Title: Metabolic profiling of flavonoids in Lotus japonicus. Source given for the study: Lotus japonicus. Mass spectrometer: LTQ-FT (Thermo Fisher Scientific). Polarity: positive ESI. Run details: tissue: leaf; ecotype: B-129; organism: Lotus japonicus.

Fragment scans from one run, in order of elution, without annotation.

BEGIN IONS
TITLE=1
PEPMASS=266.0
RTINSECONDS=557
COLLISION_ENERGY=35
225.1 1
249.1 100
END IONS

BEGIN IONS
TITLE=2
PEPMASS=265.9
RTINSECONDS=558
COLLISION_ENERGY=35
213.2 1
225.0 2
244.3 2
247.0 1
249.1 100
END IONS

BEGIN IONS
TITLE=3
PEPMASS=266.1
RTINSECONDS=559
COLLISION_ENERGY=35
246.1 1
247.2 1
249.0 100
END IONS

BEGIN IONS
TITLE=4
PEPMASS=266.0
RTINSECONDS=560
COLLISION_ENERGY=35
238.0 1
247.1 1
249.1 100
END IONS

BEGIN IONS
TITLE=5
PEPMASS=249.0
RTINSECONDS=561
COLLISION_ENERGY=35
101.0 5
115.1 28
117.0 12
133.0 2
173.0 100
174.4 3
175.2 7
205.0 2
208.0 2
231.0 4
END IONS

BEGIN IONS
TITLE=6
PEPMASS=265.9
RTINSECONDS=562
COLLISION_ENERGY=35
244.3 1
246.9 1
249.1 100
END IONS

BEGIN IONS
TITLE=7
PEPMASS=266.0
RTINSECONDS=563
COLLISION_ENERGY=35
225.0 1
249.1 100
END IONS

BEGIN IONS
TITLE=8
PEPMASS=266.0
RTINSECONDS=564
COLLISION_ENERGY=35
247.1 1
248.6 7
249.2 100
END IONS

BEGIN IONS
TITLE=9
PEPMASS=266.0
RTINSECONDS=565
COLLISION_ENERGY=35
225.0 1
249.2 100
END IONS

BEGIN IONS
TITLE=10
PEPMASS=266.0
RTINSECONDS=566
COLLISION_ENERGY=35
225.1 1
247.1 1
249.1 100
END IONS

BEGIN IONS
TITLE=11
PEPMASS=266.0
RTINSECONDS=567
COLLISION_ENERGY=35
218.9 1
224.9 1
244.2 1
247.0 1
249.0 100
END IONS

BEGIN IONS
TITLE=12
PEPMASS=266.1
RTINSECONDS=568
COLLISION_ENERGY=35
225.0 1
249.1 100
END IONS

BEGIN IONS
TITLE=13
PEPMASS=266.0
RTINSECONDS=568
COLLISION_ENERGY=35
249.0 100
END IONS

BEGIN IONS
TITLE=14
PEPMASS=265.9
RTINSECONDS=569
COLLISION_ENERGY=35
225.0 2
247.1 1
249.1 100
END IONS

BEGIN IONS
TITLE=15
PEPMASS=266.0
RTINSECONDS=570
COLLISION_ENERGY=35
247.1 1
249.1 100
END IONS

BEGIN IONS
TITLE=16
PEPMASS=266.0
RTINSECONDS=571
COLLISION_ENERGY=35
224.8 1
247.1 1
249.0 100
END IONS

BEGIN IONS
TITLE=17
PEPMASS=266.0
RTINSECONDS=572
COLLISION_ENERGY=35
249.1 100
END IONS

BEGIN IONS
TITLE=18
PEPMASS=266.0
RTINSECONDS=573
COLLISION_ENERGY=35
247.1 1
249.1 100
END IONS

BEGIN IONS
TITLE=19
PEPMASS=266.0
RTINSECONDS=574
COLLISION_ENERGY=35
225.0 1
247.1 1
249.0 100
END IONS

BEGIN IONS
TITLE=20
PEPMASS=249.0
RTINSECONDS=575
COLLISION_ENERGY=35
101.1 7
115.0 31
116.2 1
117.1 12
135.1 1
173.0 100
174.2 4
175.1 6
230.6 1
231.3 4
END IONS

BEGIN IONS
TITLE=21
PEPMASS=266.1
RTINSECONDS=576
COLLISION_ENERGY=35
224.9 1
247.1 1
249.0 100
END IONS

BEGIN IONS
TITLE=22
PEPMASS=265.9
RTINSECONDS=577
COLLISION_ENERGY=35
218.9 1
225.0 1
247.1 2
249.1 100
END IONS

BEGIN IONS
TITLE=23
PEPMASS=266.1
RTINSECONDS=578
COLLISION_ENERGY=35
218.9 1
247.1 1
249.1 100
END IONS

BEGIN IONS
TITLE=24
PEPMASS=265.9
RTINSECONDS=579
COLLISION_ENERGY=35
219.1 1
247.1 2
249.0 100
END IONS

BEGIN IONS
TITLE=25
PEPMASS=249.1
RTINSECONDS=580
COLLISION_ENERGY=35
101.1 7
114.9 32
117.0 13
133.1 2
173.0 100
174.0 3
175.0 7
208.0 2
230.4 2
231.1 4
END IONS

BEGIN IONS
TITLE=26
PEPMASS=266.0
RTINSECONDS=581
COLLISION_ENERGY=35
249.0 100
END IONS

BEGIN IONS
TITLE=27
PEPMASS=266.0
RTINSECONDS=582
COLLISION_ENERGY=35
247.0 1
249.1 100
END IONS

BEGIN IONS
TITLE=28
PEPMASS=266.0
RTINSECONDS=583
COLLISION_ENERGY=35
219.1 1
247.1 2
249.1 100
END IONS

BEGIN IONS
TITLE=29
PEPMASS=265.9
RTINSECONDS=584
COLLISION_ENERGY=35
225.1 1
247.1 2
249.1 100
END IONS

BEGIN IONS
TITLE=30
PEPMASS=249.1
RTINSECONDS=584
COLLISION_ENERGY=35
101.0 6
115.0 32
117.0 12
132.9 1
173.0 100
174.2 3
175.1 5
190.9 1
208.1 1
231.0 5
END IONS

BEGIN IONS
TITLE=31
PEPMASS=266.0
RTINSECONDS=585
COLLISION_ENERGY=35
246.7 2
249.1 100
END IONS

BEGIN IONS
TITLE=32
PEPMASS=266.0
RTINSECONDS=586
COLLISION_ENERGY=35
225.1 1
247.0 2
249.1 100
END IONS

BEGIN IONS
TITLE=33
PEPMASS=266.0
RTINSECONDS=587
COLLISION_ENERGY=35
225.1 1
249.1 100
END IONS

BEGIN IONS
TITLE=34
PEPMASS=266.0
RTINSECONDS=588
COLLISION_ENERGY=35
219.2 1
247.0 2
249.1 100
END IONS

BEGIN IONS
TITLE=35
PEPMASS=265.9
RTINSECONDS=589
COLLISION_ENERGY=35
225.1 1
247.0 2
249.1 100
END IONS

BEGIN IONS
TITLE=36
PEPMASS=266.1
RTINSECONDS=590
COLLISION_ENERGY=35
225.0 1
247.0 1
249.1 100
END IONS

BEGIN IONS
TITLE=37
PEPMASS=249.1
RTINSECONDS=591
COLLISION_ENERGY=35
101.0 6
115.0 36
117.1 14
133.0 1
173.0 100
174.2 3
175.0 6
190.9 2
207.8 2
230.9 5
END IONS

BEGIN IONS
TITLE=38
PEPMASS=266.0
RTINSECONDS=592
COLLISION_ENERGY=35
219.0 1
247.1 1
249.1 100
END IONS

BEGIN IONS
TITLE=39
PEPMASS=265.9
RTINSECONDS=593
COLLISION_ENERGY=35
134.1 1
185.1 1
219.0 1
247.0 1
249.0 100
END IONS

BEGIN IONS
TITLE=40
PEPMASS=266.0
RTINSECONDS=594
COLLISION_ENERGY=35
134.1 2
225.1 1
247.1 1
249.1 100
END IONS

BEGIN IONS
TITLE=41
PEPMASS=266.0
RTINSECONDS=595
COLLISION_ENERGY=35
134.1 3
185.2 1
219.0 1
247.0 1
249.1 100
END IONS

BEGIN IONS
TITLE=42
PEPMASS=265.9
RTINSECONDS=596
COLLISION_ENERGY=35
134.1 2
219.0 1
247.0 2
249.0 100
249.8 1
END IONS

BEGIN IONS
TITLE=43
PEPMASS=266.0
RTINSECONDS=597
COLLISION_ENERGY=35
134.1 1
178.0 1
184.2 1
247.2 2
249.1 100
250.2 1
END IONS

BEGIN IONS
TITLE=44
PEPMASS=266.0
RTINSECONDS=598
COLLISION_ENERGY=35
169.0 1
178.1 1
238.1 1
247.0 2
249.1 100
256.1 2
257.8 1
END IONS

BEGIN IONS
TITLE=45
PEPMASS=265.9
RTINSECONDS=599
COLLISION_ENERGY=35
169.2 5
185.3 1
191.0 1
219.1 1
221.1 1
229.1 1
247.1 3
249.1 100
256.1 2
257.3 2
END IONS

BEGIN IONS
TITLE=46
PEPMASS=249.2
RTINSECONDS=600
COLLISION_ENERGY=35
101.0 8
115.0 35
117.2 11
133.0 3
173.0 100
174.0 6
175.0 8
191.2 2
230.1 3
231.1 4
END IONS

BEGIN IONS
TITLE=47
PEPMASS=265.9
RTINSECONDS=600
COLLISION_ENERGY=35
104.1 2
169.0 4
178.0 1
185.1 1
219.1 1
247.0 2
249.0 100
249.9 1
257.2 1
END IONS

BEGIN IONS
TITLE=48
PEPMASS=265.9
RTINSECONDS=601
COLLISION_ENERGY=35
104.1 2
169.2 2
219.0 1
245.0 1
247.1 2
249.0 100
END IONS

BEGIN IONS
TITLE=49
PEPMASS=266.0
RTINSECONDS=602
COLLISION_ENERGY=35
104.0 1
169.1 2
219.0 1
247.1 2
249.0 100
END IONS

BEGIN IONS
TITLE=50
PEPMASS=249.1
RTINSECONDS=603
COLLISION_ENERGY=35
101.1 7
115.1 31
116.3 2
117.0 12
133.0 1
173.0 100
174.1 6
175.0 6
191.0 2
231.1 4
END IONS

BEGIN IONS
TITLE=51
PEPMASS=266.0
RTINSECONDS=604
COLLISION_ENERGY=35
219.0 2
247.0 2
249.0 100
END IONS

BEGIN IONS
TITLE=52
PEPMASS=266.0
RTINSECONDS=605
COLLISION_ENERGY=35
219.1 1
247.1 2
249.1 100
END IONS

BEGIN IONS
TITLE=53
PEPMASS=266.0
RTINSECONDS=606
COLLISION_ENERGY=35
247.0 2
249.0 100
END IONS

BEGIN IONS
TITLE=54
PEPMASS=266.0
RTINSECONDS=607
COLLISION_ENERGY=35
247.1 1
249.0 100
END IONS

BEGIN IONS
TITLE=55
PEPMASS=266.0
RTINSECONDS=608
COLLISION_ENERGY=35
218.9 1
249.1 100
END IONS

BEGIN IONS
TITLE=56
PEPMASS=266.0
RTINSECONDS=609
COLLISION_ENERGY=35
246.9 1
249.0 100
END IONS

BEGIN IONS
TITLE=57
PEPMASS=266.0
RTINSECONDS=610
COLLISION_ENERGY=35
247.1 2
249.0 100
END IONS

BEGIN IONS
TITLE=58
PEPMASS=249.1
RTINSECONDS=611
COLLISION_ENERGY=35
101.1 6
115.0 33
117.0 13
133.0 1
173.0 100
174.0 4
175.1 6
191.0 1
230.3 2
231.0 5
END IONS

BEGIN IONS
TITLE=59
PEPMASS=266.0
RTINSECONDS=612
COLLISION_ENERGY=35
219.1 1
247.2 1
249.0 100
END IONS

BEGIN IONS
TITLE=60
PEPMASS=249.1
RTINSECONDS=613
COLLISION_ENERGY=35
101.0 6
114.9 29
116.3 2
117.1 11
133.0 2
173.0 100
174.1 4
175.0 7
191.1 1
231.1 6
END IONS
